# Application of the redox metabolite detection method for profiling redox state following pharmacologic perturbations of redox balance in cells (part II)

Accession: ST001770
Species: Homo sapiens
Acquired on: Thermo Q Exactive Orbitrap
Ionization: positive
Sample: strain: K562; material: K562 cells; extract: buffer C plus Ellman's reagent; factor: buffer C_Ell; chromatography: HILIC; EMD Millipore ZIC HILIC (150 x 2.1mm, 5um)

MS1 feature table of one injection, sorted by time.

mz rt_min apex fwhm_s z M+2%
351.150 12.47 5.1e4 9 - -
221.149 12.47 4.8e4 13 - -
369.249 12.51 1.1e6 22 1 -
344.184 12.51 3.0e5 15 - -
710.506 12.51 2.9e5 28 - -
306.092 12.51 2.9e5 15 - -
353.002 12.51 2.4e5 30 - -
495.075 12.51 1.7e5 15 - -
827.753 12.51 1.6e5 41 - -
371.013 12.51 1.5e5 33 - -
527.957 12.51 1.4e5 28 - -
617.063 12.51 1.2e5 22 - -
328.074 12.51 9.2e4 15 - -
517.057 12.51 9.0e4 13 - -
392.995 12.51 8.4e4 30 - -
603.938 12.51 7.8e4 26 - -
638.063 12.51 6.4e4 11 - -
993.502 12.51 6.0e4 15 - -
141.091 12.51 5.4e4 13 - -
157.170 12.51 5.3e4 35 - -
538.163 12.51 5.0e4 63 - -
684.201 12.51 4.9e4 37 - -
639.047 12.51 4.9e4 13 - -
409.182 12.51 4.9e4 26 - -
621.568 12.54 4.6e5 39 - -
621.693 12.54 3.5e5 35 - -
155.079 12.54 3.4e5 17 - -
70.065 12.54 2.7e5 22 - -
195.101 12.54 1.1e5 226 - -
177.061 12.54 9.6e4 15 - -
275.037 12.54 7.2e4 13 - -
357.249 12.58 4.1e5 28 1 -
236.998 12.58 1.5e5 43 - -
127.061 12.58 5.4e4 28 - -
619.913 12.58 4.9e4 24 - -
447.346 12.58 4.8e4 35 - -
179.128 12.61 9.1e4 28 - -
190.138 12.61 5.2e4 11 - -
831.750 12.61 5.0e4 13 - -
74.060 12.61 4.8e4 52 - -
424.101 12.65 9.1e5 15 1 -
744.679 12.65 5.0e4 9 - -
189.134 12.69 5.4e5 24 - -
313.175 12.69 1.2e5 183 - -
446.083 12.69 1.2e5 15 - -
270.148 12.69 8.3e4 37 - -
383.013 12.69 6.5e4 24 - -
617.947 12.69 5.7e4 9 - -
828.422 12.72 2.7e5 46 - -
176.961 12.72 9.9e4 20 - -
345.049 12.72 7.2e4 20 - -
440.962 12.72 5.5e4 17 - -
291.639 12.72 4.9e4 15 - -
827.921 12.76 3.7e5 46 3 -
442.958 12.76 2.3e5 15 - -
181.990 12.76 1.6e5 22 - -
477.968 12.76 1.6e5 17 - -
436.941 12.76 8.5e4 15 - -
284.991 12.76 8.1e4 15 - -
458.922 12.76 6.9e4 17 - -
216.019 12.76 6.3e4 26 - -
440.267 12.76 5.3e4 17 - -
454.952 12.76 5.2e4 11 - -
152.128 12.76 5.0e4 65 - -
322.034 12.76 4.9e4 17 - -
144.102 12.80 5.5e5 20 1 -
384.966 12.80 3.4e5 43 - -
206.055 12.80 3.1e5 22 - -
320.000 12.80 2.9e5 22 - -
278.974 12.80 2.1e5 22 - -
163.133 12.80 1.8e5 250 - -
376.951 12.80 1.5e5 22 - -
499.950 12.80 1.3e5 17 - -
304.023 12.80 1.2e5 20 - -
296.984 12.80 1.2e5 22 - -
406.948 12.80 1.2e5 33 - -
989.057 12.80 9.4e4 9 - -
259.938 12.80 7.9e4 15 - -
165.088 12.80 7.4e4 68 - -
360.973 12.80 5.9e4 22 - -
679.898 12.80 5.8e4 13 - -
406.145 12.80 5.8e4 11 - -
578.882 12.80 5.8e4 17 - -
212.105 12.80 5.2e4 9 - -
142.948 12.83 5.2e5 57 - -
933.831 12.83 2.8e5 24 - -
464.940 12.83 2.4e5 22 - -
988.878 12.83 2.1e5 13 - -
363.923 12.83 1.8e5 26 - -
243.157 12.83 1.7e5 20 - -
988.936 12.83 1.6e5 15 - -
262.906 12.83 1.4e5 57 - -
183.110 12.83 1.2e5 13 - -
220.925 12.83 7.6e4 26 - -
169.133 12.83 6.2e4 65 - -
232.042 12.83 6.0e4 26 - -
638.972 12.83 5.9e4 11 - -
483.973 12.83 5.4e4 15 - -
203.052 12.83 5.2e4 20 - -
234.076 12.87 9.9e5 28 1 5
160.075 12.87 5.6e5 37 1 -
130.086 12.87 4.2e5 17 - -
988.643 12.87 3.4e5 24 - -
933.610 12.87 2.8e5 13 - -
175.144 12.87 1.9e5 20 - -
988.349 12.87 1.5e5 13 - -
112.112 12.87 1.1e5 22 - -
988.408 12.87 9.5e4 13 - -
316.187 12.87 9.2e4 22 - -
398.933 12.87 7.5e4 22 - -
214.032 12.87 4.8e4 15 - -
933.721 12.90 3.7e5 15 - -
988.585 12.90 3.4e5 26 - -
988.762 12.90 3.4e5 15 - -
934.054 12.90 2.0e5 9 - -
933.997 12.90 1.6e5 30 - -
884.577 12.90 1.3e5 15 - -
884.787 12.90 1.1e5 17 - -
177.102 12.90 1.0e5 43 - -
261.120 12.90 8.0e4 37 - -
250.050 12.90 7.1e4 33 - -
154.086 12.90 7.0e4 105 - -
372.215 12.90 5.8e4 13 - -
933.664 12.94 2.3e5 26 - -
988.467 12.94 1.6e5 17 - -
625.004 13.01 3.1e5 17 1 -
933.942 13.01 1.9e5 30 - -
933.887 13.01 1.8e5 15 - -
319.160 13.01 4.9e4 24 - -
598.067 13.05 8.4e5 15 1 6
603.023 13.05 6.6e5 15 1 -
422.035 13.05 3.3e5 15 - -
581.041 13.05 2.2e5 15 - -
988.820 13.05 1.4e5 9 - -
358.233 13.05 5.1e4 24 - -
988.702 13.09 3.0e5 11 - -
563.977 13.09 2.7e5 26 - -
561.944 13.09 2.3e5 26 - -
621.067 13.09 1.8e5 11 - -
545.964 13.09 1.4e5 39 - -
857.467 13.09 8.0e4 11 - -
220.133 13.09 5.9e4 59 - -
448.363 13.09 5.3e4 28 - -
149.117 13.09 5.3e4 52 - -
177.113 13.09 5.0e4 11 - -
933.775 13.12 2.9e5 26 - -
884.631 13.12 9.9e4 11 - -
583.926 13.12 9.3e4 24 - -
586.993 13.12 7.1e4 24 - -
285.199 13.12 6.4e4 31 - -
203.150 13.12 6.1e4 22 - -
431.383 13.12 4.7e4 28 - -
545.981 13.16 4.6e5 24 - -
567.963 13.16 2.3e5 22 - -
933.554 13.16 1.4e5 9 - -
643.943 13.16 1.1e5 26 - -
444.031 13.16 8.2e4 28 - -
257.153 13.16 6.3e4 24 - -
564.978 13.16 6.0e4 22 - -
589.944 13.16 5.8e4 18 - -
546.967 13.16 5.6e4 15 - -
547.965 13.16 5.0e4 17 - -
137.065 13.19 1.0e5 11 - -
621.819 13.19 6.9e4 13 - -
665.925 13.19 6.5e4 20 - -
177.957 13.19 5.0e4 13 - -
585.959 13.19 4.9e4 13 - -
659.669 13.23 2.8e5 46 - -
487.213 13.23 9.6e4 20 - -
203.183 13.23 9.6e4 213 - -
857.169 13.23 8.4e4 15 - -
660.209 13.23 8.0e4 13 - -
218.984 13.23 7.5e4 26 - -
172.133 13.23 5.1e4 39 - -
325.160 13.27 1.5e5 18 - -
137.065 13.27 1.4e5 13 - -
152.056 13.27 1.2e5 31 - -
139.018 13.27 6.3e4 24 - -
186.912 13.27 5.0e4 18 - -
612.836 13.30 1.2e5 15 - -
857.567 13.30 1.1e5 11 - -
952.742 13.30 9.3e4 13 - -
167.106 13.30 5.4e4 18 - -
278.202 13.30 5.2e4 26 - -
217.950 13.30 5.1e4 13 - -
203.006 13.30 4.8e4 11 - -
128.953 13.34 2.2e5 24 - -
164.930 13.34 1.9e5 26 - -
137.075 13.34 1.2e5 11 - -
857.767 13.34 7.7e4 9 - -
139.075 13.34 7.4e4 48 - -
143.039 13.34 6.9e4 63 - -
120.065 13.34 5.5e4 9 - -
220.925 13.34 4.7e4 13 - -
659.977 13.38 2.6e5 24 - -
660.054 13.38 2.2e5 33 - -
137.076 13.38 1.7e5 26 - -
612.550 13.38 1.3e5 9 - -
137.065 13.41 2.6e5 17 - -
857.469 13.41 2.0e5 22 - -
